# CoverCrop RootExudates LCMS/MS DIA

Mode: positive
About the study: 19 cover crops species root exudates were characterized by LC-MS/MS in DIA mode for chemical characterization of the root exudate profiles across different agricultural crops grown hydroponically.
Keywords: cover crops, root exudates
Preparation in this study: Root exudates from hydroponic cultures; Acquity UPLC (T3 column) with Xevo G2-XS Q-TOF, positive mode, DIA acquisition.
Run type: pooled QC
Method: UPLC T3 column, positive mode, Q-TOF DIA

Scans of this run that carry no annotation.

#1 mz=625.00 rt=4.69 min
m/z	84.960	91.055	97.969	112.113	149.024	161.059	177.104	201.047	207.066	247.058	279.095	305.100	306.104	317.193	365.194	465.268	479.248	562.394
Relative intensity	22	7	6	5	49	9	5	16	5	15	16	100	12	6	5	21	9	18

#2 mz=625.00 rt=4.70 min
m/z	84.960	91.055	97.969	121.029	149.024	161.060	177.102	201.047	207.066	247.058	279.094	305.100	306.104	317.195	365.196	465.267	479.247	562.394
Relative intensity	22	9	5	6	52	10	6	14	7	17	15	100	14	5	5	20	8	17

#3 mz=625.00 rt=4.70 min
m/z	84.960	91.055	97.969	121.029	149.024	161.060	177.102	201.047	207.066	247.059	279.095	305.100	306.104	317.193	365.193	465.268	479.246	562.395
Relative intensity	18	7	5	5	52	10	6	10	6	17	11	100	14	5	5	18	6	12

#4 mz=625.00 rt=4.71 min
m/z	84.960	91.054	97.969	121.029	149.024	150.027	161.059	177.102	201.047	207.066	247.058	279.095	305.100	306.104	317.194	465.268	479.247	562.393
Relative intensity	15	5	4	5	54	4	8	5	10	6	17	11	100	15	4	15	5	8

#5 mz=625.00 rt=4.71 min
m/z	84.960	91.054	121.029	149.024	161.059	177.103	200.071	201.047	207.065	247.059	279.095	305.100	306.104	317.194	365.194	465.268	479.248	562.394
Relative intensity	15	5	5	55	6	6	6	9	6	17	10	100	14	4	4	11	4	6

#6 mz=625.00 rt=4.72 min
m/z	84.960	91.054	121.029	149.024	150.028	161.059	177.102	200.071	201.047	207.066	247.058	279.095	305.101	306.104	317.195	365.194	465.267	562.395
Relative intensity	13	4	5	55	4	5	6	8	10	6	16	10	100	14	4	4	7	4

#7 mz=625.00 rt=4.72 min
m/z	84.960	91.055	121.029	149.024	150.027	161.058	177.103	200.071	201.048	207.065	247.058	279.095	305.100	306.105	317.194	365.193	465.267	562.395
Relative intensity	14	4	5	57	4	5	7	11	9	6	17	9	100	15	5	4	4	4

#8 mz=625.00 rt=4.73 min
m/z	84.960	91.055	97.969	121.029	149.024	150.028	177.103	200.071	201.047	207.065	247.058	279.094	305.100	306.103	317.195	365.194	465.268	562.395
Relative intensity	14	4	3	5	55	4	7	14	8	6	16	9	100	14	5	5	3	5

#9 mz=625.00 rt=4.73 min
m/z	84.960	91.055	97.969	121.029	149.024	150.027	177.103	200.071	201.047	207.066	247.058	255.066	279.095	305.100	306.104	317.194	365.195	562.394
Relative intensity	14	4	4	4	54	4	5	14	8	6	18	3	9	100	14	4	5	5

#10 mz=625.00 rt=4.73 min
m/z	84.960	97.969	121.028	149.024	150.028	184.113	200.071	200.144	201.047	207.066	247.059	255.067	279.095	305.101	306.104	317.195	365.193	562.395
Relative intensity	14	4	5	55	4	4	20	5	10	7	18	4	10	100	14	5	6	8

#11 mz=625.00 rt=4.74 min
m/z	84.960	97.970	121.028	149.024	184.112	200.071	200.144	201.047	207.066	214.124	247.058	255.066	279.093	305.100	306.104	317.195	365.194	562.394
Relative intensity	17	5	5	51	6	28	6	11	6	4	16	5	12	100	15	5	10	9

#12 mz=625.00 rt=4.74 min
m/z	84.960	97.969	149.024	156.081	184.113	200.071	200.144	201.047	207.065	214.123	247.058	255.066	279.095	305.100	306.104	317.194	365.193	562.393
Relative intensity	22	6	49	7	8	43	8	14	7	7	17	6	13	100	14	6	12	12

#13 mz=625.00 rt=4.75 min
m/z	84.960	97.969	149.024	156.081	184.113	200.071	200.144	201.048	201.074	207.067	247.059	279.094	305.100	306.104	307.153	317.195	365.194	562.394
Relative intensity	35	11	52	11	12	79	12	24	8	8	16	22	100	14	8	8	21	13

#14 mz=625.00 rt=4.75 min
m/z	84.960	97.968	149.024	156.082	184.112	200.071	200.144	201.047	201.074	214.123	247.058	279.095	305.101	306.104	307.154	317.194	365.194	562.393
Relative intensity	36	9	37	12	9	100	10	20	10	7	14	24	76	8	9	10	26	10

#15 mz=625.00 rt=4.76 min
m/z	84.960	91.054	97.969	140.068	149.024	156.081	200.071	201.048	201.076	247.058	279.094	305.100	306.105	307.153	317.194	365.194	490.829	562.394
Relative intensity	41	8	9	7	35	12	100	25	10	12	24	58	7	11	11	30	7	10

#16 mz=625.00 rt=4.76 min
m/z	84.960	91.055	97.969	149.024	156.081	200.071	201.048	201.074	247.058	279.094	294.185	305.101	306.104	307.153	317.194	365.193	509.294	562.395
Relative intensity	45	9	11	35	10	100	30	10	17	32	11	64	9	12	13	31	8	11

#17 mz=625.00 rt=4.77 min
m/z	84.960	91.055	97.969	140.069	149.024	156.081	200.071	201.047	247.058	279.094	294.186	305.100	306.104	307.153	317.195	365.194	509.294	562.395
Relative intensity	64	12	17	13	59	12	100	41	23	43	43	92	14	16	13	36	13	19

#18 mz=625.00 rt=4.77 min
m/z	84.960	91.055	97.969	149.023	200.071	201.047	207.065	247.059	279.095	294.186	295.190	301.076	305.100	307.152	317.194	365.194	509.295	562.394
Relative intensity	65	13	16	53	70	42	13	22	50	97	20	14	100	18	13	31	20	22

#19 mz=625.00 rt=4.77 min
m/z	84.960	91.054	97.969	149.024	194.098	200.071	201.047	247.059	279.095	294.186	295.189	305.101	307.152	317.194	365.194	509.296	523.274	562.394
Relative intensity	36	8	9	24	10	26	23	12	23	100	22	49	8	7	15	13	8	15

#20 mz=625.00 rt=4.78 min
m/z	84.960	91.054	97.969	149.024	194.097	200.072	201.046	247.058	279.094	294.186	295.189	296.199	305.100	307.151	365.193	509.293	523.272	562.394
Relative intensity	26	5	7	14	10	9	16	6	18	100	20	5	24	6	9	10	7	15

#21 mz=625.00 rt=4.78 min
m/z	84.960	97.969	149.024	194.096	200.072	201.047	279.094	294.186	295.189	296.197	305.101	307.154	311.183	365.192	369.167	509.293	523.274	562.395
Relative intensity	23	6	9	9	5	15	16	100	20	5	14	6	5	8	5	9	7	16

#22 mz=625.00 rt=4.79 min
m/z	84.960	97.969	149.025	194.097	201.047	279.094	294.186	295.189	305.101	307.152	311.184	362.191	365.192	366.185	509.294	523.273	562.394	563.399
Relative intensity	25	7	7	8	16	16	100	22	10	6	6	6	9	8	8	9	26	7

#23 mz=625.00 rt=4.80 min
m/z	84.960	97.969	149.024	181.051	201.048	255.066	279.094	294.186	295.190	305.100	307.152	362.191	365.194	366.186	509.294	523.273	562.395	563.399
Relative intensity	61	16	18	18	50	20	48	100	22	20	15	28	25	33	22	27	92	27

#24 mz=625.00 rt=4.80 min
m/z	84.960	97.969	121.065	149.023	181.051	201.047	255.066	279.093	294.185	305.100	307.152	362.191	365.194	366.186	509.294	523.272	562.394	563.397
Relative intensity	56	17	14	21	24	33	26	34	47	27	17	31	34	29	26	26	100	30

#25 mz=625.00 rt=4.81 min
m/z	84.960	97.969	121.064	149.024	181.050	201.047	255.066	279.095	294.185	305.101	307.153	362.191	365.193	366.187	509.294	523.274	562.395	563.396
Relative intensity	58	15	16	28	24	36	33	38	24	40	16	28	40	20	29	27	100	23

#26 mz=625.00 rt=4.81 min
m/z	84.960	97.969	149.023	181.051	201.047	209.201	255.066	279.093	305.100	307.152	337.144	362.190	365.193	366.189	509.294	523.272	562.393	563.397
Relative intensity	69	20	34	23	42	23	52	48	60	21	27	27	51	21	35	24	100	26

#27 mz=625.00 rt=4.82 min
m/z	84.960	91.055	97.969	149.023	201.047	209.202	255.067	269.082	279.094	305.100	307.153	337.145	362.192	365.194	509.293	523.274	562.394	563.396
Relative intensity	83	21	22	48	54	39	81	21	61	84	25	38	24	81	47	29	100	28

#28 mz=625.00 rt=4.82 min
m/z	84.960	97.969	100.077	149.023	201.046	209.201	247.059	255.065	269.081	279.094	305.100	307.153	337.143	365.193	509.292	523.273	562.393	563.397
Relative intensity	79	23	25	53	51	43	24	100	32	55	88	24	38	79	51	23	70	21

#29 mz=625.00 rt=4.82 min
m/z	84.960	97.969	149.023	201.047	209.202	247.058	255.066	269.082	279.094	305.100	307.152	309.168	337.141	365.193	450.295	509.292	523.272	562.395
Relative intensity	77	21	55	44	59	21	100	33	55	91	25	21	25	77	21	51	21	52

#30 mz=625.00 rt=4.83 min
m/z	84.960	127.124	149.024	201.047	209.202	247.059	255.065	269.083	279.094	305.100	307.152	309.168	337.143	365.193	450.294	509.293	523.273	562.394
Relative intensity	68	18	60	44	51	26	87	34	47	100	19	17	28	64	25	53	17	43
